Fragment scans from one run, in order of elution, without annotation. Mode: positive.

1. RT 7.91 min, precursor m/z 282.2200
247.240 / 100; 265.253 / 98; 170.154 / 48; 125.092 / 37; 114.091 / 36; 177.164 / 36; 156.140 / 30; 248.242 / 30; 212.203 / 29; 108.092 / 26; 149.134 / 24; 205.190 / 24; 121.099 / 24; 198.809 / 24; 178.088 / 23; 274.898 / 23; 142.122 / 22; 263.203 / 22; 232.129 / 21; 183.177 / 20; 268.084 / 20; 184.165 / 20

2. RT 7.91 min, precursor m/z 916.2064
914.412 / 100; 855.394 / 98; 899.371 / 91; 886.437 / 88; 815.356 / 79; 641.260 / 72; 816.300 / 70; 914.447 / 70; 578.253 / 68; 176.149 / 67; 451.238 / 67; 854.391 / 67; 874.377 / 67; 393.211 / 65; 638.324 / 65; 156.992 / 63; 685.341 / 62; 616.231 / 61; 696.330 / 61; 879.660 / 61; 815.306 / 59; 913.444 / 59

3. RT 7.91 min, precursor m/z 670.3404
652.467 / 100; 653.468 / 67; 406.364 / 30; 654.471 / 30; 622.434 / 22; 566.460 / 21; 620.445 / 18; 121.103 / 18; 304.304 / 17; 655.463 / 17; 305.304 / 16; 330.320 / 15; 435.358 / 15; 344.326 / 14; 133.066 / 14; 179.109 / 14; 110.031 / 13; 189.167 / 12; 358.351 / 12; 531.165 / 12; 149.139 / 12; 227.138 / 12

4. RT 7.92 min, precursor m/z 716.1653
713.427 / 100; 478.211 / 71; 656.347 / 71; 513.193 / 66; 168.938 / 62; 428.116 / 61; 480.214 / 60; 663.686 / 59; 474.172 / 58; 377.136 / 57; 499.749 / 57; 434.302 / 55; 184.105 / 53; 139.111 / 52; 359.199 / 52; 381.018 / 50; 316.115 / 48; 388.156 / 48; 391.272 / 48; 330.133 / 47; 346.079 / 47; 550.364 / 47

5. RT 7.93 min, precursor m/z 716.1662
656.342 / 100; 479.200 / 97; 243.126 / 89; 376.117 / 89; 175.150 / 84; 271.201 / 83; 381.149 / 83; 264.134 / 81; 607.216 / 79; 339.326 / 77; 369.183 / 76; 478.205 / 76; 378.134 / 74; 547.381 / 74; 566.390 / 74; 595.799 / 74; 701.386 / 74; 441.159 / 70; 185.073 / 69; 679.301 / 69; 259.170 / 67; 277.172 / 67

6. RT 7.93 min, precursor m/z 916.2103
912.423 / 100; 913.425 / 79; 898.387 / 75; 863.411 / 58; 895.390 / 56; 868.664 / 43; 391.260 / 43; 914.436 / 42; 345.180 / 41; 483.329 / 41; 407.148 / 41; 569.202 / 38; 878.439 / 37; 895.432 / 37; 252.094 / 36; 783.314 / 36; 493.205 / 35; 300.149 / 34; 397.175 / 34; 519.189 / 33; 639.296 / 33; 292.112 / 33

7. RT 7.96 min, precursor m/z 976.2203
414.229 / 100; 926.490 / 74; 373.223 / 57; 963.501 / 54; 713.268 / 50; 314.187 / 47; 317.213 / 47; 242.156 / 46; 910.463 / 46; 371.136 / 45; 576.289 / 44; 372.210 / 43; 165.137 / 43; 391.280 / 43; 187.112 / 41; 611.284 / 41; 137.098 / 40; 489.206 / 40; 762.349 / 40; 135.004 / 40; 410.214 / 40; 764.330 / 40

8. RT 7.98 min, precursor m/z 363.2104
131.090 / 100; 177.128 / 91; 265.186 / 91; 321.170 / 86; 328.239 / 86; 237.223 / 82; 97.104 / 81; 319.222 / 81; 341.239 / 81; 156.174 / 77; 196.072 / 77; 105.068 / 75; 291.235 / 74; 304.148 / 74; 305.722 / 74; 125.017 / 70; 180.099 / 70; 198.185 / 70; 319.169 / 70; 215.174 / 68; 292.261 / 68; 361.284 / 68

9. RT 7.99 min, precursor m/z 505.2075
503.233 / 100; 446.283 / 58; 423.305 / 48; 487.302 / 44; 443.314 / 40; 488.292 / 37; 503.350 / 37; 436.169 / 34; 503.320 / 33; 337.236 / 32; 346.248 / 31; 496.246 / 31; 425.247 / 30; 438.229 / 30; 502.213 / 29; 108.055 / 28; 253.876 / 28; 278.104 / 28; 441.296 / 27; 445.334 / 27; 320.236 / 27; 363.155 / 27

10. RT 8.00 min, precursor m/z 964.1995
962.417 / 100; 960.421 / 49; 934.406 / 34; 935.407 / 33; 961.432 / 29; 864.333 / 15; 943.418 / 12; 936.410 / 12; 678.261 / 11; 942.417 / 11; 959.466 / 11; 902.390 / 11; 506.315 / 10; 467.148 / 10; 515.885 / 10; 832.933 / 10; 824.352 / 9; 697.418 / 9; 421.242 / 9; 194.154 / 9; 226.946 / 9; 833.382 / 9

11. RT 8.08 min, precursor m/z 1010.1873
948.422 / 100; 605.154 / 85; 545.096 / 77; 964.386 / 34; 745.275 / 33; 573.132 / 25; 577.125 / 22; 920.342 / 22; 606.153 / 21; 518.114 / 18; 921.360 / 17; 547.134 / 17; 547.100 / 16; 607.157 / 16; 579.112 / 15; 517.103 / 15; 546.107 / 15; 611.171 / 15; 608.139 / 14; 760.200 / 13; 575.119 / 13; 463.032 / 13

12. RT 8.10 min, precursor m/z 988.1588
506.307 / 100; 972.353 / 75; 970.350 / 60; 938.335 / 50; 926.365 / 49; 888.273 / 48; 787.266 / 44; 507.328 / 39; 973.351 / 38; 589.171 / 37; 869.310 / 33; 894.346 / 31; 939.333 / 31; 928.358 / 31; 948.409 / 29; 770.261 / 29; 771.259 / 28; 956.343 / 28; 985.568 / 28; 713.224 / 27; 887.310 / 27; 713.283 / 26

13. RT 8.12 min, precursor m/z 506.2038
446.287 / 100; 447.289 / 24; 418.257 / 12; 346.232 / 9; 216.124 / 8; 448.290 / 6; 136.042 / 6; 479.395 / 6; 193.090 / 5; 433.351 / 5; 300.236 / 5; 313.090 / 5; 221.141 / 5; 245.218 / 5; 268.224 / 5; 220.047 / 4; 423.695 / 4; 503.270 / 4; 328.219 / 4; 424.300 / 4; 463.314 / 4; 191.179 / 4

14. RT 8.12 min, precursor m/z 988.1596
506.308 / 100; 970.349 / 64; 972.346 / 40; 926.375 / 38; 952.334 / 35; 507.310 / 34; 973.345 / 29; 818.179 / 26; 953.338 / 25; 771.240 / 25; 890.277 / 24; 986.522 / 24; 888.264 / 23; 787.268 / 23; 928.348 / 23; 954.346 / 23; 800.192 / 23; 725.274 / 22; 983.496 / 22; 956.361 / 21; 986.361 / 21; 983.415 / 20

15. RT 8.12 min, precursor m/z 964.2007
960.398 / 100; 961.483 / 76; 961.399 / 64; 962.406 / 62; 946.398 / 55; 902.382 / 53; 948.416 / 49; 962.505 / 45; 527.214 / 44; 917.424 / 43; 665.348 / 40; 763.300 / 40; 916.436 / 38; 959.441 / 37; 211.153 / 36; 288.924 / 36; 593.183 / 36; 689.273 / 34; 439.145 / 33; 372.056 / 33; 854.308 / 33; 705.322 / 32

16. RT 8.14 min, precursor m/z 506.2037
446.286 / 100; 447.290 / 38; 418.250 / 15; 504.328 / 13; 226.949 / 12; 346.234 / 11; 419.260 / 11; 448.310 / 10; 418.724 / 9; 121.103 / 9; 202.977 / 9; 216.042 / 8; 228.092 / 8; 464.239 / 7; 357.717 / 7; 450.801 / 7; 328.217 / 7; 332.151 / 7; 479.272 / 7; 333.267 / 7; 479.189 / 7; 134.105 / 7

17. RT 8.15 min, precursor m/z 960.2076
958.472 / 100; 828.300 / 67; 902.393 / 59; 741.280 / 55; 537.159 / 53; 912.362 / 51; 942.375 / 48; 914.441 / 48; 946.376 / 47; 539.149 / 46; 220.112 / 45; 526.158 / 43; 709.255 / 43; 742.307 / 43; 555.161 / 41; 532.260 / 37; 723.277 / 36; 910.443 / 36; 839.889 / 35; 743.281 / 34; 906.491 / 34; 946.432 / 34

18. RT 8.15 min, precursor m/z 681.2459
645.409 / 100; 646.415 / 48; 647.409 / 39; 648.401 / 31; 402.167 / 24; 472.240 / 21; 632.284 / 17; 225.073 / 17; 297.111 / 17; 299.084 / 16; 394.165 / 16; 271.181 / 16; 309.231 / 16; 141.089 / 15; 226.958 / 15; 347.215 / 15; 258.132 / 15; 311.033 / 15; 538.199 / 15; 391.199 / 15; 609.425 / 15; 661.758 / 15

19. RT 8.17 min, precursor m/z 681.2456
645.406 / 100; 647.413 / 25; 646.409 / 23; 648.417 / 22; 221.151 / 21; 248.297 / 15; 339.305 / 15; 497.243 / 14; 167.083 / 14; 338.176 / 12; 212.152 / 12; 347.138 / 12; 277.109 / 12; 564.222 / 12; 499.268 / 12; 432.688 / 11; 174.095 / 11; 234.097 / 11; 511.252 / 11; 679.483 / 11; 102.054 / 11; 175.131 / 11

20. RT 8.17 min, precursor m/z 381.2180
379.292 / 100; 229.122 / 85; 121.099 / 83; 319.193 / 79; 165.044 / 76; 363.181 / 76; 335.170 / 74; 364.350 / 71; 156.090 / 70; 271.208 / 70; 379.247 / 67; 119.055 / 65; 125.077 / 64; 361.302 / 61; 307.191 / 59; 151.150 / 56; 282.789 / 56; 303.235 / 56; 256.205 / 55; 363.276 / 48

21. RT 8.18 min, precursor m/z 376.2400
306.195 / 100; 158.970 / 90; 374.235 / 90; 358.317 / 88; 209.027 / 87; 199.154 / 80; 226.946 / 74; 197.140 / 70; 354.750 / 67; 309.249 / 66; 335.251 / 64; 319.197 / 62; 148.076 / 59; 262.867 / 59; 315.149 / 59; 187.109 / 57; 271.168 / 57

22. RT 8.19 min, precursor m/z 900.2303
882.406 / 100; 884.402 / 59; 832.363 / 48; 883.407 / 44; 864.390 / 35; 287.188 / 33; 617.321 / 30; 286.182 / 25; 633.328 / 24; 502.262 / 23; 606.252 / 23; 615.317 / 23; 224.044 / 23; 866.392 / 22; 630.218 / 22; 885.411 / 21; 852.378 / 19; 834.364 / 18; 304.194 / 17; 867.397 / 17; 594.254 / 16; 797.394 / 16

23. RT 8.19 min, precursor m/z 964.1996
962.401 / 100; 961.409 / 54; 962.511 / 52; 960.403 / 42; 181.120 / 34; 409.193 / 34; 864.323 / 31; 902.395 / 28; 491.866 / 26; 865.391 / 26; 944.440 / 26; 946.402 / 25; 352.255 / 24; 850.384 / 24; 874.385 / 24; 237.079 / 24; 264.934 / 23; 470.927 / 23; 925.403 / 23; 242.924 / 22; 709.451 / 22; 792.329 / 22

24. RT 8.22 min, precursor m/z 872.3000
836.503 / 100; 395.176 / 59; 837.505 / 52; 339.154 / 49; 838.502 / 49; 818.484 / 43; 556.328 / 36; 828.437 / 36; 116.071 / 34; 468.189 / 33; 626.379 / 33; 854.451 / 33; 327.182 / 30; 413.258 / 30; 817.008 / 29; 868.461 / 29; 259.946 / 28; 424.322 / 28; 831.451 / 28; 491.747 / 27; 530.367 / 27; 628.401 / 27

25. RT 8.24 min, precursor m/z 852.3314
850.498 / 100; 290.247 / 30; 834.496 / 14; 832.486 / 13; 288.232 / 11; 116.070 / 7; 299.160 / 6; 291.252 / 6; 836.496 / 6; 390.302 / 6; 833.488 / 5; 184.095 / 5; 504.322 / 5; 619.380 / 5; 835.513 / 5; 850.592 / 4; 486.310 / 4; 326.195 / 4; 289.236 / 3; 388.292 / 3; 802.473 / 3; 803.476 / 3

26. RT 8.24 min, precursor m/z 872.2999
828.447 / 100; 854.462 / 86; 638.385 / 85; 147.083 / 82; 495.191 / 81; 829.474 / 79; 836.498 / 78; 503.292 / 76; 339.154 / 74; 228.119 / 71; 597.033 / 69; 425.208 / 68; 663.578 / 68; 376.317 / 65; 393.203 / 64; 682.806 / 64; 397.103 / 62; 737.373 / 62; 838.516 / 62; 430.915 / 60; 438.682 / 60; 597.305 / 60

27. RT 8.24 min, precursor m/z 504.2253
176.067 / 100; 280.150 / 87; 501.362 / 38; 371.166 / 27; 433.741 / 24; 498.771 / 23; 474.766 / 22; 166.089 / 22; 407.268 / 21; 501.174 / 20; 281.156 / 20; 442.212 / 20; 195.175 / 19; 443.292 / 19; 212.100 / 19; 344.204 / 19; 334.166 / 18; 212.158 / 18; 437.233 / 18; 246.085 / 17; 440.364 / 17; 366.172 / 17

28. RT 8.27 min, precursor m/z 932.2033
928.442 / 100; 929.442 / 87; 927.444 / 49; 930.426 / 43; 733.305 / 31; 870.395 / 27; 914.381 / 22; 915.374 / 21; 910.426 / 19; 833.296 / 17; 409.202 / 17; 832.299 / 16; 555.235 / 15; 762.225 / 15; 888.372 / 15; 916.391 / 15; 657.256 / 15; 410.192 / 14; 676.294 / 14; 378.171 / 14; 660.288 / 12; 558.234 / 12

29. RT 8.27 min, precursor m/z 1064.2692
651.259 / 100; 653.267 / 76; 957.449 / 29; 1062.490 / 26; 1061.649 / 25; 120.078 / 24; 226.948 / 24; 1006.469 / 23; 1028.525 / 23; 437.228 / 22; 315.199 / 22; 492.890 / 22; 417.284 / 22; 1061.465 / 20; 137.102 / 20; 198.136 / 20; 351.154 / 20; 615.850 / 20; 819.352 / 19; 1060.407 / 19; 950.420 / 19; 145.103 / 19

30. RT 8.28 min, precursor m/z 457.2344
220.118 / 100; 120.065 / 64; 154.121 / 54; 330.137 / 36; 252.065 / 34; 312.128 / 33; 322.015 / 32; 321.133 / 29; 270.082 / 26; 202.108 / 25; 279.998 / 24; 102.054 / 24; 250.014 / 23; 430.692 / 23; 360.068 / 21; 331.140 / 21; 109.101 / 20; 278.994 / 20; 163.149 / 19; 277.092 / 17; 284.099 / 17; 421.684 / 16

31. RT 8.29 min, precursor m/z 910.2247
487.162 / 100; 537.201 / 97; 691.300 / 77; 460.154 / 72; 492.180 / 68; 673.287 / 66; 505.174 / 65; 442.144 / 60; 892.395 / 60; 641.260 / 57; 559.182 / 47; 893.405 / 43; 692.302 / 42; 860.371 / 39; 405.085 / 36; 322.011 / 32; 674.288 / 30; 740.245 / 30; 519.183 / 30; 493.182 / 29; 360.066 / 29; 538.203 / 28

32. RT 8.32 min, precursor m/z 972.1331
970.492 / 100; 956.322 / 61; 930.435 / 50; 699.182 / 50; 656.287 / 48; 954.307 / 44; 932.410 / 43; 968.481 / 40; 228.068 / 40; 655.288 / 39; 871.456 / 39; 559.269 / 38; 659.211 / 37; 181.109 / 36; 744.191 / 35; 242.158 / 35; 289.163 / 35; 762.406 / 35; 843.356 / 34; 923.448 / 34; 160.076 / 33; 230.165 / 33

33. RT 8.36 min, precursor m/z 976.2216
930.410 / 100; 931.417 / 50; 974.431 / 39; 359.157 / 28; 927.508 / 21; 932.392 / 21; 417.076 / 20; 755.249 / 19; 826.350 / 19; 924.401 / 19; 201.130 / 18; 933.360 / 18; 281.085 / 17; 455.308 / 17; 775.319 / 17; 228.964 / 17; 147.077 / 16; 583.186 / 16; 711.310 / 16; 760.247 / 16; 906.334 / 16; 948.436 / 16

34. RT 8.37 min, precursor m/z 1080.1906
1012.421 / 100; 1013.428 / 64; 1014.423 / 56; 990.382 / 19; 1015.424 / 16; 948.418 / 16; 1017.421 / 12; 949.421 / 11; 1016.420 / 10; 992.373 / 8; 991.382 / 7; 945.363 / 6; 836.285 / 6; 1076.468 / 6; 567.089 / 5; 1034.413 / 5; 1013.604 / 5; 628.272 / 5; 568.080 / 5; 1035.415 / 5; 912.318 / 5; 308.147 / 4

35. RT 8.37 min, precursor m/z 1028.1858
948.425 / 100; 610.161 / 70; 979.334 / 70; 927.333 / 67; 949.416 / 64; 343.207 / 63; 940.417 / 61; 982.373 / 61; 978.398 / 58; 1026.395 / 56; 135.077 / 52; 836.293 / 52; 897.876 / 52; 606.237 / 49; 325.215 / 49; 499.116 / 47; 346.115 / 47; 565.242 / 47; 594.151 / 47; 217.116 / 46; 257.145 / 46; 446.241 / 46

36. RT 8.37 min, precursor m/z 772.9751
755.119 / 100; 771.134 / 78; 757.120 / 68; 753.116 / 45; 619.054 / 41; 756.126 / 32; 267.082 / 27; 758.121 / 25; 393.185 / 24; 754.121 / 23; 623.063 / 21; 621.062 / 20; 596.091 / 18; 355.132 / 17; 153.086 / 15; 595.082 / 14; 646.296 / 13; 593.083 / 12; 597.077 / 12; 362.926 / 11; 697.572 / 11; 376.189 / 10

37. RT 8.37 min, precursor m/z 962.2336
960.432 / 100; 852.274 / 66; 556.209 / 38; 944.466 / 38; 931.403 / 37; 918.421 / 36; 930.495 / 36; 943.451 / 32; 950.547 / 32; 778.380 / 31; 960.600 / 31; 927.466 / 28; 874.415 / 28; 773.445 / 27; 408.155 / 27; 833.492 / 27; 853.272 / 27; 854.279 / 27; 301.052 / 26; 954.053 / 26; 187.117 / 26; 270.055 / 25

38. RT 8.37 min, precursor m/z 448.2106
411.325 / 100; 293.169 / 69; 288.189 / 65; 159.117 / 54; 237.149 / 54; 365.269 / 54; 446.290 / 53; 128.061 / 52; 213.074 / 52; 306.208 / 52; 445.302 / 52; 379.279 / 51; 121.101 / 49; 197.092 / 49; 228.155 / 49; 309.172 / 49; 117.074 / 47; 243.942 / 47; 95.087 / 46; 320.153 / 46; 409.269 / 46

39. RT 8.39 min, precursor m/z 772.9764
755.118 / 100; 771.138 / 96; 756.128 / 73; 753.117 / 66; 267.082 / 60; 757.120 / 58; 754.123 / 45; 621.067 / 41; 758.124 / 29; 393.188 / 25; 623.061 / 23; 394.190 / 20; 598.086 / 19; 622.066 / 19; 762.294 / 19; 753.217 / 17; 171.083 / 16; 624.053 / 16; 733.150 / 16; 597.074 / 16; 585.783 / 16; 771.381 / 16

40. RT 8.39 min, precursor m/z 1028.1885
948.430 / 100; 1024.469 / 51; 230.131 / 43; 165.097 / 41; 483.199 / 39; 950.428 / 39; 1023.472 / 39; 751.416 / 36; 610.157 / 36; 827.292 / 35; 207.066 / 34; 577.098 / 34; 590.299 / 34; 605.163 / 34; 292.134 / 33; 452.234 / 32; 500.232 / 32; 829.429 / 32; 669.164 / 31; 435.273 / 30; 167.087 / 30; 517.089 / 30

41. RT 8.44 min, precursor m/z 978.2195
330.079 / 100; 878.342 / 100; 119.087 / 88; 343.161 / 86; 373.170 / 80; 558.305 / 80; 253.141 / 78; 830.858 / 78; 960.387 / 78; 350.204 / 77; 280.096 / 75; 354.148 / 75; 174.109 / 73; 394.214 / 72; 562.290 / 72; 240.166 / 70; 375.939 / 70; 958.848 / 70; 162.068 / 69; 380.180 / 66; 441.132 / 66; 700.288 / 66

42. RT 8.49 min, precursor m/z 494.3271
336.279 / 100; 336.781 / 60; 178.131 / 21; 337.283 / 17; 205.145 / 16; 187.135 / 12; 338.276 / 12; 373.258 / 10; 196.140 / 10; 281.207 / 8; 355.253 / 8; 144.075 / 7; 336.087 / 7; 357.810 / 7; 224.155 / 6; 149.016 / 6; 491.303 / 6; 334.903 / 6; 492.738 / 6; 337.790 / 6; 187.233 / 6; 354.183 / 6

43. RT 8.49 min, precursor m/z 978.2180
659.285 / 100; 660.289 / 32; 340.292 / 20; 339.293 / 14; 661.285 / 13; 975.465 / 9; 962.409 / 9; 960.412 / 8; 560.754 / 8; 282.162 / 8; 975.591 / 8; 765.306 / 8; 700.319 / 8; 878.364 / 8; 185.131 / 7; 277.101 / 7; 936.399 / 6; 975.423 / 6; 508.270 / 6; 611.277 / 6; 809.031 / 6; 640.479 / 6

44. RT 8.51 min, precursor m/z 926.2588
908.422 / 100; 922.007 / 94; 554.232 / 47; 877.410 / 44; 924.015 / 43; 724.244 / 41; 876.402 / 41; 535.205 / 41; 795.315 / 41; 658.298 / 40; 795.363 / 40; 359.164 / 39; 789.986 / 37; 757.290 / 36; 288.117 / 35; 690.315 / 35; 923.006 / 35; 503.199 / 35; 505.188 / 35; 521.196 / 34; 663.336 / 34; 617.359 / 33

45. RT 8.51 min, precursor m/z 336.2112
317.305 / 100; 299.229 / 35; 334.242 / 35; 196.135 / 32; 209.127 / 31; 319.298 / 26; 169.195 / 25; 300.226 / 25; 123.079 / 23; 318.317 / 23; 281.216 / 22; 321.218 / 22

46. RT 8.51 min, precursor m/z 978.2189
659.288 / 100; 660.287 / 35; 339.284 / 27; 661.294 / 21; 934.379 / 15; 976.364 / 11; 976.427 / 11; 958.522 / 11; 763.297 / 11; 723.273 / 10; 962.537 / 9; 974.427 / 9; 975.573 / 9; 940.426 / 8; 942.422 / 8; 877.307 / 8; 273.156 / 7; 650.708 / 7; 975.426 / 7; 227.080 / 7; 345.137 / 7; 646.345 / 7

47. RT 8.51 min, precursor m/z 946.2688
942.461 / 100; 943.463 / 55; 941.463 / 23; 944.462 / 16; 924.451 / 7; 893.421 / 6; 892.425 / 6; 810.343 / 6; 925.448 / 4; 555.234 / 4; 910.429 / 3; 911.435 / 3

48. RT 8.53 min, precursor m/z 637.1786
337.022 / 100; 393.087 / 80; 525.178 / 64; 581.241 / 54; 469.118 / 52; 147.115 / 47; 582.236 / 40; 394.085 / 29; 338.022 / 26; 239.045 / 24; 526.187 / 23; 158.963 / 23; 339.034 / 22; 470.111 / 21; 395.076 / 20; 583.248 / 20; 461.714 / 17; 634.321 / 16; 605.298 / 15; 628.339 / 15; 178.086 / 15; 213.105 / 15

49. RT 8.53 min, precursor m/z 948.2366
944.461 / 100; 943.456 / 68; 945.455 / 33; 930.404 / 28; 946.438 / 21; 894.419 / 15; 917.402 / 14; 747.335 / 13; 925.440 / 13; 887.423 / 13; 926.451 / 12; 778.271 / 12; 849.336 / 12; 912.455 / 12; 154.124 / 11; 710.325 / 11; 679.305 / 11; 361.167 / 10; 362.163 / 10; 375.150 / 10; 898.363 / 10; 378.150 / 10

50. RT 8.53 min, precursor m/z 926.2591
922.010 / 100; 923.006 / 56; 876.414 / 53; 909.416 / 53; 553.226 / 48; 707.327 / 48; 299.143 / 44; 794.318 / 44; 409.198 / 44; 689.322 / 42; 677.978 / 41; 877.400 / 41; 421.115 / 38; 757.285 / 37; 507.238 / 35; 924.426 / 35; 277.083 / 34; 503.198 / 34; 890.416 / 33; 894.435 / 33; 908.438 / 33; 409.092 / 31

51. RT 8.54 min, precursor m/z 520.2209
406.252 / 100; 498.692 / 71; 481.334 / 62; 234.138 / 53; 508.175 / 42; 279.867 / 41; 307.210 / 41; 386.309 / 39; 463.726 / 39; 481.389 / 38; 248.958 / 37; 444.152 / 37; 441.363 / 36; 368.049 / 35; 420.278 / 35; 490.694 / 35; 381.291 / 34; 449.954 / 32; 494.169 / 32; 518.713 / 32; 270.322 / 32; 369.199 / 32

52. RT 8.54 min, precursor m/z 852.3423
834.502 / 100; 290.255 / 88; 226.950 / 53; 450.332 / 48; 850.503 / 48; 506.317 / 47; 835.506 / 47; 424.352 / 43; 650.875 / 38; 237.111 / 36; 322.031 / 36; 802.496 / 36; 740.478 / 35; 261.106 / 34; 396.156 / 34; 800.826 / 34; 835.424 / 34; 822.454 / 33; 116.120 / 32; 291.249 / 32; 329.166 / 32; 414.177 / 32

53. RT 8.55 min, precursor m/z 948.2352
944.462 / 100; 943.460 / 89; 945.460 / 67; 848.344 / 34; 946.476 / 31; 926.452 / 23; 946.409 / 23; 917.391 / 19; 888.421 / 19; 930.403 / 16; 747.320 / 16; 362.924 / 15; 930.521 / 15; 847.375 / 15; 830.418 / 15; 927.482 / 14; 727.324 / 14; 166.085 / 13; 932.407 / 13; 379.172 / 13; 678.327 / 13; 224.061 / 13

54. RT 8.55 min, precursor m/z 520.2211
406.250 / 100; 479.289 / 95; 518.344 / 89; 481.330 / 80; 482.713 / 66; 121.107 / 64; 357.286 / 61; 229.081 / 56; 464.333 / 56; 390.175 / 55; 306.202 / 53; 209.124 / 52; 290.066 / 52; 177.113 / 51; 206.916 / 50; 481.721 / 50; 307.270 / 49; 187.059 / 48; 224.174 / 47; 499.199 / 47; 367.225 / 45; 360.268 / 44

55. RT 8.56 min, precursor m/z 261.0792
208.140 / 100; 163.121 / 74; 226.146 / 55; 238.160 / 52; 259.281 / 52; 185.153 / 49; 259.043 / 44; 259.115 / 36

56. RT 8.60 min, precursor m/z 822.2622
135.084 / 100; 805.411 / 94; 817.909 / 90; 173.136 / 86; 779.395 / 86; 178.052 / 79; 180.105 / 79; 124.954 / 76; 319.202 / 76; 218.926 / 74; 707.736 / 74; 778.391 / 73; 275.120 / 70; 457.211 / 70; 773.388 / 70; 670.384 / 69; 226.948 / 67; 249.081 / 66; 411.849 / 66; 495.286 / 66; 506.258 / 66; 576.691 / 64

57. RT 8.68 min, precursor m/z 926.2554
924.427 / 100; 509.213 / 13; 794.323 / 12; 655.290 / 12; 876.404 / 11; 377.168 / 11; 894.413 / 11; 172.027 / 11; 476.183 / 10; 908.434 / 10; 409.194 / 10; 906.420 / 9; 359.160 / 9; 707.329 / 9; 923.002 / 9; 378.173 / 8; 706.315 / 8; 878.440 / 8; 372.153 / 8; 170.122 / 8; 888.402 / 8; 865.466 / 8

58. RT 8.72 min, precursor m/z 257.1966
117.092 / 100; 219.216 / 52; 125.096 / 51; 139.112 / 45; 201.183 / 44; 145.123 / 38; 121.100 / 33; 173.155 / 33; 187.165 / 33; 103.076 / 33; 115.074 / 29; 131.110 / 28; 173.944 / 27; 167.140 / 26; 237.215 / 26; 101.062 / 25; 125.139 / 25; 195.124 / 23; 153.128 / 23; 99.118 / 22; 107.086 / 22; 175.075 / 22

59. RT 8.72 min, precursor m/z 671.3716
145.120 / 100; 534.238 / 51; 480.743 / 50; 251.145 / 47; 631.271 / 47; 183.063 / 44; 384.332 / 43; 236.147 / 42; 191.139 / 41; 443.213 / 41; 522.746 / 41; 123.114 / 40; 159.112 / 40; 485.348 / 40; 292.868 / 40; 491.709 / 40; 220.120 / 39; 238.123 / 39; 265.261 / 39; 462.695 / 38; 483.684 / 38; 534.109 / 38

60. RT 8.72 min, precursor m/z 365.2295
363.161 / 100; 363.288 / 90; 303.154 / 83; 196.072 / 82; 107.092 / 80; 323.276 / 79; 203.118 / 76; 228.955 / 66; 314.212 / 66; 288.130 / 65; 233.171 / 62; 252.876 / 62; 119.068 / 58; 305.758 / 58; 158.964 / 56; 363.240 / 56; 149.091 / 55; 194.041 / 52; 196.137 / 51; 277.910 / 49

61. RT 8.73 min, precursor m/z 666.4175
145.122 / 100; 217.178 / 70; 289.238 / 36; 650.527 / 28; 649.525 / 27; 290.245 / 20; 361.298 / 19; 663.431 / 17; 664.504 / 17; 433.351 / 16; 505.408 / 16; 497.733 / 16; 259.139 / 15; 381.302 / 14; 590.328 / 14; 201.132 / 14; 664.422 / 13; 533.355 / 13; 376.284 / 13; 386.305 / 12; 146.127 / 11; 268.274 / 11

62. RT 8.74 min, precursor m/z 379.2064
301.209 / 100; 299.227 / 96; 377.244 / 88; 331.224 / 83; 376.779 / 81; 123.121 / 78; 377.298 / 73; 119.087 / 70; 343.313 / 69; 287.833 / 68; 346.210 / 68; 242.014 / 62; 377.168 / 60; 156.137 / 58; 194.163 / 58; 294.273 / 58; 302.233 / 58; 313.327 / 58; 269.188 / 56; 342.314 / 56; 361.417 / 56; 301.137 / 55

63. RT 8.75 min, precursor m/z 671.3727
292.164 / 100; 668.550 / 94; 253.164 / 89; 127.112 / 88; 121.045 / 83; 644.818 / 78; 145.120 / 75; 601.413 / 75; 606.097 / 74; 379.274 / 71; 563.793 / 71; 416.286 / 69; 436.336 / 69; 663.256 / 69; 221.119 / 68; 243.938 / 68; 311.259 / 68; 317.948 / 68; 340.167 / 68; 624.285 / 68; 628.838 / 68; 663.338 / 68

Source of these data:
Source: Cyanobacteria
Acquired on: maXis
Study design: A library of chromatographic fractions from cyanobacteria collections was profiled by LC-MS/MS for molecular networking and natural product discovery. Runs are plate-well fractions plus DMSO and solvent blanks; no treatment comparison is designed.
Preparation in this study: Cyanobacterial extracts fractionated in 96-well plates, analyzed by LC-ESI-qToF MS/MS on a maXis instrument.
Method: LC-ESI-qToF MS/MS, maXis
Dataset: Cyanobacteria
